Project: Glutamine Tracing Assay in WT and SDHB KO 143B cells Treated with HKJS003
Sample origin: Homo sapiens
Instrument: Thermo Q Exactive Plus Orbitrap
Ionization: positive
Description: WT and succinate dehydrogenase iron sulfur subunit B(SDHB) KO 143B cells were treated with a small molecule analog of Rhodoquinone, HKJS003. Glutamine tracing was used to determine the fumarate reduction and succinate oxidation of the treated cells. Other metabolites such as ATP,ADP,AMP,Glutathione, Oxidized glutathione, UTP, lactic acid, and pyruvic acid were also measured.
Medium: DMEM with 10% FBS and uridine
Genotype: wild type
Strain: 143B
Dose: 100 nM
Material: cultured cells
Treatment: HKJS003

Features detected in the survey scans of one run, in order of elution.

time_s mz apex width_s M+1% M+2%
449 150.128 3.4e4 17 - -
449 168.066 3.3e4 22 - -
449 178.159 3.1e4 13 - -
449 309.042 2.8e4 9 - -
450 384.150 2.0e5 14 18 -
450 186.076 9.2e4 16 - -
450 184.030 5.8e4 33 - -
450 272.134 5.5e4 12 - -
450 147.077 5.1e4 12 - -
450 93.055 4.6e4 10 - -
450 154.980 3.5e4 19 - -
450 227.201 3.2e4 20 - -
452 138.055 1.2e5 19 - -
452 222.097 1.2e5 16 - -
452 313.108 1.2e5 20 - -
452 74.099 1.0e5 37 - -
452 366.140 9.0e4 19 - -
452 194.010 7.2e4 23 - -
452 198.965 3.9e4 20 - -
452 206.103 3.4e4 7 - -
452 279.102 3.2e4 9 - -
452 138.103 2.8e4 6 - -
453 287.060 7.2e4 14 - -
453 129.055 4.7e4 16 - -
453 234.108 4.6e4 13 - -
453 236.150 4.4e4 9 - -
453 111.044 3.4e4 12 - -
455 264.108 9.9e4 16 - -
455 304.087 9.0e4 12 - -
455 505.049 8.2e4 13 - -
455 231.098 3.8e4 12 - -
455 327.124 3.6e4 6 - -
455 83.050 2.9e4 14 - -
455 251.201 2.8e4 10 - -
455 368.079 2.6e4 7 - -
455 300.202 2.4e4 7 - -
455 107.086 2.2e4 13 - -
456 196.007 7.5e4 20 - -
456 314.105 6.5e4 29 - -
456 152.983 6.0e4 22 - -
